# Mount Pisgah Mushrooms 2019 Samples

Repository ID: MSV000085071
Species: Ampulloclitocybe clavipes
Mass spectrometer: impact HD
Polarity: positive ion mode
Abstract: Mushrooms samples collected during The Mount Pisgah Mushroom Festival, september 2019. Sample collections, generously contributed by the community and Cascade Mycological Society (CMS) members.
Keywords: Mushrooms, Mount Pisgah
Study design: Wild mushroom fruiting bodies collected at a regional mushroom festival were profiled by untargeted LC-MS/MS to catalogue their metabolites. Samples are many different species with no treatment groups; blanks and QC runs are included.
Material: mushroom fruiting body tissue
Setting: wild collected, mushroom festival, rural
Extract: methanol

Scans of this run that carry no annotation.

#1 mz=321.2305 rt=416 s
107.059	56
109.037	56
123.053	467
135.054	104
137.070	78
179.122	999
180.129	80
265.164	335
319.217	81
321.230	378

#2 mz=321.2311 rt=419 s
95.055	131
109.037	123
123.054	999
124.056	80
135.057	226
179.122	705
265.165	602
266.170	82
303.220	80
321.230	398

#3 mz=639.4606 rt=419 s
317.198	301
319.212	613
320.215	109
321.228	402
341.199	493
342.200	161
343.212	515
359.211	999
360.213	270
639.459	148

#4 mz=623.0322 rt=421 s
351.954	87
393.962	157
413.972	99
455.984	119
457.976	70
475.989	144
477.986	339
540.001	830
558.013	259
623.032	999

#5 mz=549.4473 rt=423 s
122.070	182
123.017	181
184.960	141
295.265	135
365.093	303
546.450	654
547.300	211
547.408	211
547.458	999
549.451	596

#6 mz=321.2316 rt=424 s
109.035	62
123.054	323
135.054	58
135.090	48
137.071	72
179.122	999
180.125	126
265.166	151
303.225	48
321.230	214

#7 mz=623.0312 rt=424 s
331.944	105
393.964	176
413.972	131
415.965	104
455.984	143
475.988	218
477.983	322
540.003	787
558.015	245
623.033	999

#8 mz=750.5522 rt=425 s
496.320	6
750.552	999

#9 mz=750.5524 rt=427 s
496.320	7
750.551	999

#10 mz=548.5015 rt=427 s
105.042	68
108.053	69
259.227	103
272.247	126
276.253	999
277.256	287
294.268	77
545.386	58
545.444	255
546.453	232

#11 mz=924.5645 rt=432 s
206.000	131
290.028	362
308.038	145
326.050	999
327.052	83
599.503	88
621.485	89
719.463	121
720.470	63
924.562	461

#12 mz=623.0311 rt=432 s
393.964	173
413.971	96
415.968	96
455.984	143
475.991	133
477.983	269
540.003	804
541.004	126
558.015	268
623.033	999

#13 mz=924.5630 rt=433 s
206.000	92
290.027	399
308.039	155
326.050	999
327.054	90
599.501	70
621.485	116
719.469	125
888.543	82
924.562	414

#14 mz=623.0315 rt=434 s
393.963	128
413.969	125
415.967	112
455.982	120
475.988	181
477.985	225
540.004	796
541.004	84
558.014	203
623.032	999

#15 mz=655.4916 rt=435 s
173.113	24
269.213	48
270.214	30
303.219	27
319.215	91
320.219	37
337.263	26
375.243	22
653.474	132
655.492	999

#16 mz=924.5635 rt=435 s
163.986	78
206.000	139
290.027	329
308.036	162
310.068	130
326.050	999
599.501	107
621.488	115
719.466	137
924.564	426

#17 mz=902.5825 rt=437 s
188.071	50
220.019	64
263.221	73
304.064	48
599.503	999
600.507	463
601.506	108

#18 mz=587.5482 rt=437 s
105.040	7
141.064	8
175.017	8
184.961	13
365.097	16
397.337	8
411.359	12
585.382	7
585.477	40
587.548	999

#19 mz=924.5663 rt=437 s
163.986	127
250.044	122
290.026	427
308.039	180
310.068	640
326.050	999
328.082	200
599.502	192
621.484	207
924.561	443

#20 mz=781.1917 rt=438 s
184.053	999
355.060	40
356.062	95
357.062	48
515.408	40
777.648	143
778.646	80
779.560	41
781.191	618

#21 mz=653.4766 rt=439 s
317.198	117
318.202	38
319.214	23
327.325	17
333.230	40
335.247	37
343.215	22
357.228	30
373.223	77
653.476	999

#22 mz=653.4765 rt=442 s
282.263	47
310.296	31
317.196	73
319.214	78
327.327	35
335.250	31
357.233	33
373.228	42
565.565	34
653.476	999

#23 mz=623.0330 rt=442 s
282.264	128
310.300	146
393.962	123
415.965	100
455.981	154
475.988	160
477.987	262
540.002	874
558.017	286
623.033	999

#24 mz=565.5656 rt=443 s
281.281	155
282.266	964
283.270	204
299.294	280
300.297	76
309.316	214
310.299	999
311.303	311
327.327	268
565.566	89

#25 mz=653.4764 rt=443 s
282.267	121
310.299	123
317.196	183
318.200	113
319.213	192
333.234	75
357.232	115
373.228	89
565.564	97
653.474	999

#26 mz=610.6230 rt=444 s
281.282	302
282.266	897
283.266	151
299.293	498
309.316	200
310.299	999
311.302	159
327.328	474
565.567	487
566.571	175

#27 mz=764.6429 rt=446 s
163.986	76
184.055	82
236.135	132
500.391	172
501.394	72
502.405	121
603.530	64
604.539	68
762.627	243
764.643	999

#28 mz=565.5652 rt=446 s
281.281	239
282.266	999
283.268	217
299.295	208
309.316	176
310.300	924
311.303	246
327.326	195
328.327	50
565.561	56

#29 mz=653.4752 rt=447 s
319.216	247
333.226	127
337.263	133
341.199	999
342.199	393
343.214	205
365.096	140
373.225	897
374.230	262
653.476	258

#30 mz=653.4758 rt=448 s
319.216	139
333.228	72
341.199	999
342.203	187
343.211	74
373.226	605
374.228	198
375.240	59
594.505	97
653.473	92

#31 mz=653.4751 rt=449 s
319.212	203
333.229	90
337.258	56
341.199	999
342.201	202
343.215	82
373.226	787
374.230	225
594.508	157
653.474	68

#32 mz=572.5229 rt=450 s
252.254	137
264.254	648
265.240	340
282.266	999
283.268	344
300.277	448
301.283	144
536.497	276
554.512	748
555.516	295

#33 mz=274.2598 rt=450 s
88.046	47
102.062	67
106.057	52
117.042	48
230.124	75
230.232	78
233.120	38
254.231	66
256.247	143
274.260	999

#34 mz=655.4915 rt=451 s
319.212	197
333.229	92
335.247	66
341.198	366
342.200	82
351.244	50
357.229	73
373.227	431
374.231	111
655.491	999

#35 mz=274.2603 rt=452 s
88.045	62
91.022	52
106.058	56
203.064	49
230.233	60
233.121	64
254.232	65
255.238	47
256.252	123
274.260	999

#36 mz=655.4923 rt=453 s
319.212	187
335.248	77
339.277	61
341.198	158
342.206	44
365.096	40
373.227	193
375.240	105
653.476	55
655.492	999

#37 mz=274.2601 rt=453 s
88.045	60
91.024	49
106.058	118
173.062	44
191.065	59
195.115	37
254.231	43
256.248	190
274.260	999

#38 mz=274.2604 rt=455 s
88.045	99
105.042	76
106.057	68
179.065	40
191.066	58
217.092	39
256.250	131
274.261	999

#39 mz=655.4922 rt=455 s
184.959	43
317.194	65
319.213	134
320.214	34
335.249	34
341.201	78
373.228	62
375.244	75
653.477	76
655.493	999

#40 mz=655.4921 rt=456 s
317.199	74
319.213	91
341.202	33
357.233	30
365.095	42
373.224	90
375.240	183
376.247	47
653.475	43
655.491	999

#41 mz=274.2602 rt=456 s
70.031	68
105.040	88
106.058	75
155.061	42
204.080	42
212.219	71
230.118	48
254.232	76
256.250	205
274.259	999

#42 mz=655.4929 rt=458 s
269.212	36
317.199	100
318.203	32
319.212	140
335.247	46
341.200	40
373.225	66
375.242	67
653.472	72
655.491	999

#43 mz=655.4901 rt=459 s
176.047	52
317.196	140
319.216	212
365.094	51
373.228	159
588.499	117
589.503	71
635.459	63
653.474	147
655.494	999

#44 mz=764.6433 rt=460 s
184.052	82
236.132	79
365.097	139
500.390	214
502.406	203
603.534	123
604.546	76
674.538	69
762.626	145
764.641	999

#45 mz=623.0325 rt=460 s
331.942	142
393.965	161
413.969	105
415.968	105
455.980	133
475.990	187
477.984	279
540.004	843
558.018	194
623.033	999

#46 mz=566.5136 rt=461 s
272.245	195
276.254	999
277.259	284
282.268	414
299.292	115
309.313	134
310.300	444
311.305	139
365.096	188
368.307	119

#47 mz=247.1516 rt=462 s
106.059	90
124.060	999
137.043	54
148.062	359
148.950	56
149.069	77
165.091	96
245.124	65

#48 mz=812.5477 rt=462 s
116.043	174
146.959	45
184.054	182
263.225	92
365.097	56
378.293	45
599.505	999
600.506	370
601.532	71

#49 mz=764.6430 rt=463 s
236.132	73
365.092	125
498.375	75
500.391	205
502.401	181
603.537	149
604.536	88
761.614	95
762.627	240
764.647	999

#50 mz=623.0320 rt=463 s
331.943	174
393.962	212
415.967	143
455.981	192
475.991	155
477.986	347
540.003	743
558.016	277
621.452	162
623.031	999

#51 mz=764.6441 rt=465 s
184.056	95
236.134	136
365.096	105
498.374	108
500.392	201
502.404	240
603.534	144
674.538	103
762.629	296
764.643	999

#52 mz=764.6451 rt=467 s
184.053	87
236.132	103
500.391	130
502.406	174
503.413	87
603.536	88
674.545	85
761.611	156
762.627	186
764.641	999

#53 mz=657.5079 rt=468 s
184.961	78
319.216	98
320.221	74
341.198	188
342.199	73
373.230	306
374.228	97
655.438	111
655.492	98
657.508	999

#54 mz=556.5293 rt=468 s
239.224	160
252.257	277
253.256	115
264.255	999
282.265	422
283.274	214
300.276	246
318.288	211
365.098	224
538.516	320

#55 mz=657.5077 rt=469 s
319.215	77
341.199	239
342.202	60
365.099	52
373.224	303
374.227	82
460.287	57
655.440	130
655.502	46
657.507	999

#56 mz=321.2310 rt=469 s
119.060	60
123.053	467
135.053	100
149.071	72
179.121	999
180.125	130
193.137	88
265.165	173
319.174	81
321.230	304

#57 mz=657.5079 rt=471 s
319.215	85
320.218	48
323.187	27
341.199	210
342.204	54
373.227	298
374.230	52
375.239	28
655.505	27
657.507	999

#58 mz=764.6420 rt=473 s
365.103	118
498.373	116
500.399	206
501.392	94
502.408	196
603.525	97
674.538	82
761.610	133
762.628	176
764.646	999

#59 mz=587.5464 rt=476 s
123.015	36
176.042	24
184.959	104
197.056	23
211.074	25
365.096	69
474.302	22
584.293	23
585.441	43
587.547	999

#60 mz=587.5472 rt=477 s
137.034	37
176.045	32
184.959	69
223.076	29
242.921	27
365.097	76
474.311	53
585.373	30
585.526	40
587.548	999

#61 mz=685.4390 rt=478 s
96.892	72
123.014	78
135.090	87
184.958	127
251.113	87
622.024	158
683.426	77
683.558	81
683.609	130
685.440	999

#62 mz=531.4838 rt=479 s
123.015	36
162.026	25
184.960	40
203.035	48
255.105	41
365.097	316
366.102	42
529.363	25
529.427	28
531.484	999

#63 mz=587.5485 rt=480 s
123.014	28
132.963	18
164.093	19
176.044	36
184.960	61
365.099	57
531.496	21
585.440	23
585.531	19
587.547	999

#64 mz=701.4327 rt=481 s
365.098	77
409.234	45
410.229	43
645.371	999
646.373	530
647.384	104
699.577	50

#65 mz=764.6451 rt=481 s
236.131	98
498.377	85
500.391	188
502.404	123
503.411	79
603.540	85
674.543	147
761.613	103
762.632	149
764.643	999

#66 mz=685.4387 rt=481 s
163.045	69
365.097	167
622.032	78
622.540	295
623.543	69
683.336	86
683.418	66
683.553	147
683.629	179
685.439	999

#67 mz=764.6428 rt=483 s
236.133	82
365.096	156
498.372	133
500.390	181
501.392	79
502.405	147
503.412	115
674.541	195
762.628	262
764.644	999

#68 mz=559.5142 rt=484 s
184.959	78
266.268	99
272.243	42
284.283	104
285.282	50
365.095	96
538.513	181
539.522	120
557.332	41
559.516	999

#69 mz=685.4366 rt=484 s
123.014	70
176.044	66
184.958	123
251.111	49
333.224	59
365.095	160
622.045	82
683.530	108
683.621	115
685.440	999

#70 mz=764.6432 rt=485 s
236.134	96
498.373	115
500.392	301
501.391	68
502.405	120
503.406	74
674.542	69
761.609	131
762.634	140
764.643	999

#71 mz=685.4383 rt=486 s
176.043	111
193.070	53
282.264	57
333.229	52
365.098	128
622.028	61
683.479	60
683.574	73
683.633	156
685.434	999

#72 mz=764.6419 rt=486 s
236.131	134
365.101	119
498.380	116
500.391	216
502.403	205
603.534	122
674.544	91
761.624	88
762.620	165
764.642	999

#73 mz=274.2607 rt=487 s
70.032	40
88.043	154
106.057	130
178.052	39
191.065	33
230.125	74
230.239	37
254.233	82
256.248	205
274.259	999

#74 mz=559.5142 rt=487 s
134.980	35
176.044	37
184.961	75
197.060	47
218.063	35
255.104	43
365.097	69
557.392	36
557.473	38
559.517	999

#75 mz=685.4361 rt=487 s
104.079	62
184.874	65
253.089	62
333.232	142
365.097	89
571.489	73
622.027	64
683.419	95
683.650	68
685.437	999

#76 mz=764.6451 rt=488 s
101.041	66
236.132	76
498.372	97
499.377	58
500.391	139
502.407	145
603.535	54
761.601	87
762.622	126
764.645	999

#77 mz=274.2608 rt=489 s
71.053	30
85.069	26
88.045	201
100.047	47
102.061	36
105.042	28
106.058	67
254.234	46
256.249	225
274.260	999

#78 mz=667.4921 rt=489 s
311.282	50
333.232	459
334.235	189
355.212	188
356.220	86
365.095	77
372.210	75
387.243	999
388.244	318
389.245	56

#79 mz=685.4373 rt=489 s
175.014	52
184.957	66
209.059	47
333.230	197
365.093	71
403.219	60
571.473	49
622.025	63
683.632	113
685.436	999

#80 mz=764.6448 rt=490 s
236.132	87
365.101	96
498.375	85
500.392	193
502.408	195
503.405	83
674.549	142
761.605	115
762.629	128
764.645	999

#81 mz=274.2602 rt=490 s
70.032	36
88.044	118
105.042	38
106.057	153
184.959	42
218.092	54
230.120	90
254.231	76
256.246	264
274.260	999

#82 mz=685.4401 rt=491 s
123.017	136
333.230	114
346.961	87
365.094	92
403.217	111
614.490	119
622.031	95
683.441	98
683.620	96
685.435	999

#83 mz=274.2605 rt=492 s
88.046	93
106.056	107
107.031	29
117.043	39
173.066	28
230.128	37
230.232	40
256.248	188
257.251	35
274.259	999

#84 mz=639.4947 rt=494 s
184.956	23
209.057	33
242.923	22
323.183	77
327.217	59
329.130	21
333.275	23
365.098	32
637.400	38
639.495	999

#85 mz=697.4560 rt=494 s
80.915	333
82.914	100
365.094	104
575.495	120
577.518	84
597.486	134
639.496	999
640.495	454
641.503	110
695.468	101

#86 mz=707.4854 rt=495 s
90.946	43
495.262	152
551.327	138
552.329	49
607.390	189
639.497	999
640.501	459
641.505	88
663.448	114

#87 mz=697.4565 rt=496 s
80.916	300
82.913	145
575.501	106
597.480	90
599.502	62
639.496	999
640.498	574
641.499	115

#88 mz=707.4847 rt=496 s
495.261	99
551.328	99
607.392	166
608.391	46
639.495	999
640.499	453
641.501	102
663.451	115
664.458	42

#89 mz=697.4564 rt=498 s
80.916	240
82.912	120
575.504	135
597.481	143
598.481	91
599.490	78
639.495	999
640.492	288
641.505	108
695.459	114

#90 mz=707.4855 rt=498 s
495.259	174
551.329	228
552.333	106
607.389	376
608.392	135
639.496	999
640.496	308
641.506	125
663.451	160
705.599	125

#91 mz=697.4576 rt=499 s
80.916	294
82.913	106
120.938	98
575.512	154
576.508	85
597.494	133
598.488	92
639.496	999
640.499	485
641.501	101

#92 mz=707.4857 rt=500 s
365.101	82
495.264	158
551.325	185
552.327	91
607.392	190
639.497	999
640.497	469
641.505	126
663.454	163
705.606	239

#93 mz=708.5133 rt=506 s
439.199	126
495.262	668
496.265	281
551.328	999
552.331	318
607.391	899
608.395	526
609.398	106
663.454	800
664.458	336

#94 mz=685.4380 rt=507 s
685.438	999

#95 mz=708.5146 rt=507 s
439.198	141
495.263	809
496.267	229
551.326	999
552.331	398
553.334	96
607.391	976
608.396	500
663.456	766
664.458	380

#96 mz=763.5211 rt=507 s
101.042	999
102.043	99
104.079	145
365.093	55
500.393	122
502.408	55
673.542	139
674.551	106
760.609	98
761.612	116

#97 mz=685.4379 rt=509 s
685.438	999

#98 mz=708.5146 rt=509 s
439.199	141
495.262	781
496.266	291
551.327	999
552.331	400
607.391	929
608.396	428
609.398	111
663.455	820
664.459	422

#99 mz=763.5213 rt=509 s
101.042	999
102.047	53
102.097	55
104.078	179
236.136	53
498.375	49
502.404	67
673.537	128
674.543	61
761.606	56

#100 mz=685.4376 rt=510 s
553.332	6
685.437	999
